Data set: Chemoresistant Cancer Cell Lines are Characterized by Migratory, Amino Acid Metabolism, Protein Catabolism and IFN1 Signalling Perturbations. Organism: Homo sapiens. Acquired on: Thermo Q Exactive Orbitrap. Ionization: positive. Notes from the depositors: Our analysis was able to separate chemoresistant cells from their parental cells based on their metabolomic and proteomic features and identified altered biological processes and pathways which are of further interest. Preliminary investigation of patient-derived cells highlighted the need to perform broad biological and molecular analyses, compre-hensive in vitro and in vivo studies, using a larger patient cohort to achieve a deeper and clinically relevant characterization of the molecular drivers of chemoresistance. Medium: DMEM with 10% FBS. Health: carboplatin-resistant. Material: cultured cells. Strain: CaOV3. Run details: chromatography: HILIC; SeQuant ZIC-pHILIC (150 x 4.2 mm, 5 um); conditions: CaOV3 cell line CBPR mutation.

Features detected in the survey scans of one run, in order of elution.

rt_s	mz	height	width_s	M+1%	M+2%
1161	779.6083	1.6e6	17	-	-
1161	842.1169	1.2e6	12	-	-
1161	260.1970	1.2e6	18	-	-
1163	779.7906	8.9e5	9	-	-
1163	714.9769	1.6e6	9	-	-
1163	841.6146	9.0e5	9	-	-
1164	841.7827	1.6e6	7	-	-
1164	715.0595	1.1e6	5	-	-
1165	659.7473	2.3e6	9	-	-
1165	857.4660	1.1e6	16	-	-
1166	710.0781	1.1e6	13	-	-
1167	918.1267	9.4e5	9	-	-
1169	714.5579	2.7e6	18	-	-
1170	714.4763	1.8e6	18	-	-
1170	779.6976	9.0e5	18	-	-
1171	94.9297	2.3e6	8	-	-
1171	659.5949	1.4e6	13	-	-
1172	276.7277	1.5e6	187	-	-
1172	144.9630	1.3e6	6	-	-
1172	841.6988	1.2e6	14	-	-
1172	777.2586	1.1e6	10	-	-
1172	779.4264	9.9e5	16	-	-
1172	144.9978	9.6e5	7	-	-
1173	680.5140	3.5e6	269	-	-
1173	714.8078	2.9e6	21	-	-
1173	660.0542	1.5e6	4	-	-
1173	659.9801	1.4e6	12	-	-
1173	349.2645	1.1e6	41	-	-
1173	144.9728	1.1e6	166	-	-
1174	714.7256	2.7e6	21	-	-
1174	714.8918	2.0e6	23	-	-
1175	842.0346	1.2e6	11	-	-
1176	779.5158	1.3e6	5	-	-
1176	659.9016	1.2e6	33	-	-
1178	714.6417	3.1e6	20	-	-
1178	659.7485	2.0e6	4	-	-
1178	659.8244	1.9e6	14	-	-
1178	618.9963	1.3e6	11	-	-
1179	659.6695	1.2e6	12	-	-
1181	841.9497	1.5e6	9	-	-
1181	405.0088	1.0e6	12	-	-
1182	709.6473	1.0e6	4	-	-
1182	612.8379	8.8e5	17	-	-
1183	918.3091	1.5e6	11	-	-
1183	612.6947	9.5e5	7	-	-
1183	777.3389	8.7e5	11	-	-
1184	777.1856	1.1e6	13	-	-
1187	777.2624	1.5e6	5	-	-
1187	374.2365	2.2e6	198	-	-
1187	842.1159	1.3e6	6	-	-
1187	918.2167	8.7e5	16	-	-
1191	841.6164	1.2e6	7	-	-
1192	828.4235	9.5e5	7	-	-
1193	488.6858	1.2e6	8	46	-
1194	250.0381	1.1e6	16	-	-
1197	144.9276	1.6e6	24	-	-
1199	123.0554	2.4e6	591	-	-
1199	224.1281	2.2e6	274	-	-
1199	331.2539	9.7e5	10	-	-
1199	194.1176	1.3e6	258	-	-
1199	841.6994	1.3e6	7	-	-
1200	146.1652	1.9e6	76	-	-
1200	841.8662	1.2e6	8	-	-
1201	701.4928	9.5e5	86	-	-
1201	706.2246	8.8e5	8	-	-
1202	351.2502	2.1e6	66	-	-
1202	308.2179	1.9e6	76	20	-
1202	599.4015	1.3e6	147	-	-
1202	618.0730	1.2e6	8	-	-
1202	617.8229	1.1e6	16	-	-
1207	234.0771	4.7e6	12	7	-
1207	346.0465	1.0e6	5	-	-
1207	104.0708	9.2e5	41	-	-
1208	309.1655	4.2e6	6	-	-
1208	120.0657	1.6e6	50	-	-
1208	621.6943	1.2e6	9	-	-
1208	564.1979	9.1e5	6	-	-
1209	553.2072	3.1e6	9	51	-
1209	369.2493	2.0e6	15	19	-
1209	243.1578	1.3e6	16	40	-
1209	571.1209	1.1e6	13	-	-
1209	827.9199	9.0e5	16	156	-
1210	621.3183	2.5e6	22	-	-
1210	710.2206	2.4e6	21	-	-
1211	130.0496	2.3e6	12	-	-
1211	621.4435	2.2e6	65	-	-
1211	621.1931	1.7e6	28	-	-
1211	714.7255	9.7e5	6	-	-
1212	276.0710	3.2e6	7	13	-
1212	286.0554	2.5e6	7	-	-
1212	258.0607	2.3e6	7	-	-
1212	841.9498	1.1e6	6	-	-
1212	453.1720	1.0e6	8	-	-
1212	102.0553	1.0e6	10	-	-
1212	176.0344	9.5e5	8	-	-
1212	755.9443	8.7e5	5	-	-
1212	986.1967	3.8e6	6	41	18
1212	194.0447	3.6e6	8	-	-
1212	212.0554	2.4e6	8	-	-
1212	629.1604	2.1e6	8	27	12
1212	710.3631	1.5e6	23	-	-
1212	981.2392	1.4e6	5	42	-
1212	918.3091	1.2e6	9	-	-
1212	755.8003	1.2e6	8	-	-
1212	777.1842	1.1e6	13	-	-
1212	185.1285	1.1e6	16	-	-
1212	842.0320	1.0e6	15	-	-
1212	712.0104	9.0e5	14	-	-
1212	621.0683	9.0e5	8	-	-
1213	709.9342	3.4e6	47	-	-
1213	1002.1680	1.3e6	7	34	-
1213	828.5882	1.0e6	12	-	-
1213	401.0499	9.3e5	10	-	-
1213	643.1461	9.1e5	7	-	-
1213	533.1652	8.7e5	11	-	-
1214	710.0776	3.8e6	29	-	-
1214	552.1996	9.6e5	10	-	-
1216	709.7917	2.4e6	71	-	-
1216	617.9477	1.0e6	25	-	-
1216	709.6487	9.8e5	21	-	-
1217	555.1465	2.9e6	13	21	-
1217	621.5689	1.9e6	11	-	-
1217	475.3257	1.7e6	133	-	-
1217	841.6984	1.6e6	4	-	-
1217	828.0892	1.3e6	44	-	-
1217	366.0404	1.1e6	11	-	-
1219	330.0732	8.7e5	6	-	-
1220	234.0770	4.8e6	18	8	6
1220	213.6392	1.0e6	12	32	-
1221	250.0509	3.8e6	13	8	12
1221	841.6137	9.0e5	4	-	-
1229	104.1071	1.3e6	15	-	-
1232	128.9536	1.2e6	46	-	-
1232	617.9478	9.3e5	7	-	-
1233	104.1071	1.3e6	8	-	-
1236	298.1872	1.5e6	17	-	-
1237	710.5074	1.6e6	4	-	-
1243	104.1071	1.0e6	22	-	-
1247	146.1653	1.9e6	93	8	-
1251	308.2179	2.0e6	101	-	-
1252	147.1127	1.2e6	15	-	-
1253	97.9915	1.4e6	137	-	-
1258	618.1990	9.3e5	7	-	-
1262	191.1390	1.2e6	13	-	-
1263	918.3069	1.0e6	5	-	-
1264	252.1630	3.3e6	12	30	-
1266	139.0180	1.5e6	368	-	-
1267	155.0792	1.2e6	13	-	-
1268	115.0868	4.9e6	13	7	-
1268	123.5944	1.0e6	12	-	-
1268	177.0870	8.7e5	10	-	-
1271	343.6460	3.8e6	73	9	-
1281	685.2814	1.4e6	69	-	-
1285	344.1455	1.4e6	70	-	-
1286	144.1021	1.1e6	14	-	-
1287	251.1601	2.0e6	13	-	-
1288	141.1136	1.4e6	94	-	-
1288	162.9846	1.1e6	131	-	-
1296	448.6888	1.1e6	49	40	-
1300	189.1347	3.7e6	15	-	-
1303	621.5687	8.9e5	20	-	-
1304	191.0770	1.1e6	27	-	-
1307	315.2005	1.3e6	17	-	-
1307	147.0889	1.0e6	10	-	-
1308	147.1225	1.8e6	20	-	-
1309	129.1024	3.6e6	17	11	-
1309	148.1100	2.9e6	16	-	-
1309	358.2005	4.8e6	25	-	-
1309	155.1271	2.7e6	17	-	-
1309	828.0891	8.9e5	15	-	-
1312	147.1288	1.2e6	8	-	-
1316	147.0968	1.1e6	3	-	-
1327	97.9915	1.1e6	12	-	-
1340	97.9915	9.9e5	6	-	-
1344	97.9915	1.1e6	12	-	-
1376	175.0895	1.5e6	10	-	-
1376	175.1442	1.3e6	9	-	-
1378	621.5686	9.9e5	9	-	-
1379	710.0774	1.5e6	38	-	-
1379	621.3175	9.9e5	17	-	-
1382	197.1010	1.8e6	25	-	-
1383	349.2305	1.7e6	15	20	-
1383	621.4435	1.1e6	9	-	-
1384	219.1088	5.4e6	21	-	-
1384	176.1159	4.0e6	25	-	-
1384	158.0925	2.2e6	25	9	-
1385	175.1032	2.8e6	24	6	-
1385	175.0940	2.1e6	9	-	-
1385	175.1397	1.5e6	17	-	-
1385	709.7912	1.0e6	27	-	-
1386	386.2066	3.9e6	25	17	-
1386	175.0549	8.9e5	16	-	-
1387	175.1068	2.2e6	22	-	-
1387	116.0708	1.5e6	32	-	-
1389	130.0976	1.5e6	25	-	-
1390	97.9915	1.2e6	44	-	-
1400	710.2203	1.1e6	29	-	-
1411	189.1347	4.7e6	26	9	-
1415	97.9915	1.2e6	45	-	-
1447	97.9915	1.1e6	7	-	-
1472	97.9915	1.1e6	46	-	-
1478	212.0873	1.9e6	20	-	-
1567	97.9915	1.1e6	66	-	-
1572	121.9581	2.2e6	237	-	-
1572	123.9550	1.3e6	203	-	-
1573	185.1538	2.1e6	183	-	-
1574	220.1907	3.0e6	178	-	-
1574	167.1432	1.1e6	188	16	-
1575	97.9915	1.2e6	10	-	-
1583	97.9915	1.2e6	9	-	-
1586	203.1643	1.7e6	179	-	-
1595	97.9915	1.1e6	33	-	-
1616	234.0771	1.7e6	231	-	-
1620	121.9663	3.2e6	276	-	-
1620	210.8990	2.9e6	9	6	88
1620	171.1130	2.2e6	225	14	-
1620	189.8812	1.8e6	8	-	-
1620	211.9132	1.5e6	8	-	-
1620	194.8859	1.5e6	13	-	-
1620	300.8459	1.3e6	7	-	-
1620	417.7749	1.3e6	25	-	-
1620	328.8420	9.7e5	34	-	-
1620	283.8182	9.2e5	30	-	-
1620	269.9762	9.0e5	5	-	-
1620	506.7082	8.8e5	28	-	-
1620	312.2170	8.7e5	7	18	-
1621	237.9112	5.5e6	13	-	-
1621	411.7801	3.1e6	17	10	-
1621	221.8975	2.5e6	8	-	-
1621	502.7115	2.0e6	25	13	88
1621	187.8830	1.9e6	8	-	-
1621	209.9150	1.8e6	8	-	-
1621	123.9645	1.4e6	283	-	-
1621	178.0863	1.3e6	460	-	-
1621	236.9172	1.3e6	11	-	-
1621	500.7130	1.1e6	28	-	-
1621	298.8475	9.9e5	8	-	-
1621	709.9350	9.8e5	7	-	-
1621	710.0768	9.0e5	11	-	-
1622	219.8992	2.6e6	8	-	-
1623	192.8877	1.7e6	11	-	-
1623	234.9190	1.4e6	13	-	-
1624	176.9617	1.5e6	6	-	-
1624	918.3077	1.2e6	6	-	-
1624	310.8300	1.2e6	9	-	-
1624	391.9605	1.1e6	6	23	-
1624	841.8662	9.6e5	8	-	-
1624	308.8319	9.5e5	9	-	-
1625	349.2647	3.0e6	15	45	-
1625	313.9832	2.9e6	6	-	-
1625	593.6419	9.6e5	30	-	-
1625	312.9867	8.9e5	5	-	-
1626	194.1177	1.0e6	54	-	-
1629	327.0080	1.5e6	27	-	-
1629	369.0048	1.3e6	17	-	-
1629	158.1540	2.5e6	25	13	-
1630	279.1590	4.1e6	15	17	-
1630	316.2846	1.7e6	24	-	-
1630	329.0053	1.4e6	26	-	-
1631	149.0234	1.8e6	19	-	-
1631	163.0754	1.5e6	23	-	-
1631	304.2480	9.8e5	22	-	-
1632	342.2652	1.0e6	14	-	-
1633	119.0397	1.4e6	17	-	-
1634	453.4296	1.3e6	7	-	-
1635	341.7639	5.2e6	19	-	-
1635	340.3026	1.8e6	19	-	-
1635	343.1538	8.9e5	21	-	-
1636	353.2070	1.2e6	15	-	-
1637	260.2220	1.6e6	25	-	-
1639	340.2168	1.9e6	46	-	-
1639	143.0397	1.7e6	32	-	-
1639	172.1333	9.0e5	35	-	-
1640	229.1816	2.9e6	37	-	-
1641	239.1280	2.9e6	30	-	-
1641	453.2581	1.9e6	11	-	-
1641	278.2118	1.8e6	30	-	-
1641	249.2060	1.2e6	19	-	-
1641	360.1807	1.1e6	15	-	-
1641	227.1453	1.1e6	11	-	-
1641	361.2436	9.5e5	21	-	-
1641	260.1857	8.8e5	26	-	-
1642	453.4105	3.5e6	25	-	-
1642	383.2173	3.3e6	36	27	-
1642	227.1990	2.0e6	41	-	-
1642	222.1490	1.2e6	14	-	-
1642	196.1697	9.6e5	14	-	-
1643	400.2443	4.1e6	36	24	-
1643	222.1854	1.6e6	20	-	-
1643	499.4046	1.5e6	31	-	-
1644	272.2332	3.8e6	37	-	-
1644	232.1907	2.7e6	26	-	-
1644	393.3112	2.3e6	24	34	-
1644	113.3347	1.9e6	34	-	-
1644	497.3379	1.2e6	31	-	-
1644	266.2326	1.0e6	25	-	-
1644	265.1041	9.7e5	22	-	-
1645	331.2019	9.2e5	36	-	-
1646	470.4394	1.3e6	36	-	-
1646	453.5940	9.5e5	14	-	-
1647	498.4016	5.3e6	34	-	-
1648	155.1180	9.2e5	12	-	-
1649	209.1648	2.4e6	26	-	-
1649	453.2574	2.0e6	9	-	-
1649	679.6314	1.5e6	36	-	-
1649	114.0915	1.1e6	51	-	-
1649	138.0914	1.1e6	15	-	-
1649	227.2126	8.7e5	25	-	-
1649	227.1522	1.7e6	39	-	-
1649	215.1755	1.4e6	27	-	-
1649	473.3786	1.4e6	29	-	-
1649	249.1572	1.2e6	22	-	-
1650	453.4496	1.4e6	8	-	-
1651	100.1125	1.5e6	35	-	-
1654	462.8515	1.7e6	33	-	-
1654	122.0965	1.3e6	14	-	-
1655	456.3525	3.0e6	31	-	-
1655	461.8572	1.9e6	12	-	-
1658	724.5690	3.2e6	32	58	-
1658	277.2295	1.2e6	6	-	-
1659	227.6771	1.7e6	18	-	-
1659	435.3332	1.0e6	9	-	-
1660	453.2385	1.8e6	6	-	-
1660	227.1381	1.2e6	7	-	-
1660	340.1904	1.1e6	5	-	-
1660	227.2057	9.0e5	13	-	-
1660	454.8481	8.8e5	38	-	-
1660	340.3025	1.5e6	15	-	-
1661	462.3512	2.5e6	37	-	-
1661	464.3348	1.4e6	17	-	-
1661	340.3152	1.0e6	16	-	-
1662	113.0710	1.2e6	34	-	-
1663	351.2503	5.5e6	20	46	-
1665	340.2249	1.6e6	12	-	-
1668	276.7277	2.5e6	16	-	-
1668	331.2537	1.6e6	13	-	-
1676	373.2332	2.5e6	39	-	-
1679	500.7132	1.3e6	28	-	-
1682	504.7093	2.4e6	33	-	-
1682	506.7079	1.1e6	34	-	-
1683	502.7114	2.9e6	28	-	-
1685	145.0015	1.1e6	14	-	-
1685	95.0604	1.1e6	46	-	-
1693	144.9557	1.0e6	9	-	-
1693	305.9661	9.7e5	46	-	-
1694	144.9659	2.1e6	5	-	-
1694	146.9639	9.3e5	8	-	-
1694	412.7828	9.0e5	26	-	-
1695	145.0051	2.0e6	11	-	-
1697	145.0007	3.3e6	7	-	-
1697	146.9576	1.0e6	6	-	-
1698	112.0870	3.2e6	53	-	-
1698	146.9995	1.5e6	9	-	-
1700	215.0354	3.0e6	38	-	-
1701	217.0333	1.5e6	30	-	-
1703	235.9220	1.2e6	8	-	-
1704	303.9677	1.1e6	37	-	-
1704	146.9737	1.1e6	5	-	-
1704	498.4021	9.2e5	22	-	-
1707	233.9389	9.8e5	21	-	-
1708	153.8591	9.1e5	28	-	-
1709	147.0029	1.7e6	13	-	-
1709	146.9607	1.5e6	11	-	-
1709	147.0246	1.0e6	13	-	-
1711	145.0041	3.7e6	12	-	-
1711	144.9631	3.4e6	13	-	-
1712	424.7428	9.0e5	6	-	-
1714	144.9659	3.5e6	9	-	-
1714	146.9636	1.5e6	9	-	-
1714	331.1269	1.3e6	79	-	-
1715	416.7792	1.0e6	52	-	-
1716	517.2643	9.3e5	9	-	-
1717	144.9663	5.5e6	4	-	-
1717	146.9640	2.3e6	4	-	-
1717	421.0547	1.7e6	42	-	-
1721	235.9220	1.6e6	9	-	-
1721	187.9990	9.9e5	13	-	-
1723	144.9602	5.5e6	6	-	-
1723	146.9580	2.3e6	7	-	-
1723	233.9240	1.1e6	5	-	-
1723	453.8445	9.9e5	14	-	-
1724	144.1039	1.4e6	14	-	-
1724	145.8677	1.3e6	6	-	-
1725	322.8672	9.4e5	10	-	-
1726	332.1219	3.3e6	62	-	-
1726	289.0969	2.9e6	61	-	-
1728	131.9615	1.8e6	71	-	-
1728	315.8453	1.6e6	50	-	-
1729	129.9580	1.2e6	30	-	-
1730	104.9589	2.1e6	50	-	-
1730	145.0124	9.0e5	10	-	-
1731	145.0295	4.1e6	28	-	-
1731	147.0283	2.1e6	33	-	-
1733	419.0563	2.0e6	31	-	-
1734	313.8470	1.4e6	48	-	-
1734	515.2651	1.1e6	34	-	-
1735	146.9643	2.0e6	8	-	-
1736	146.9999	3.6e6	5	-	-
1737	146.9352	1.5e6	37	-	-
1737	217.0336	8.7e5	14	-	-
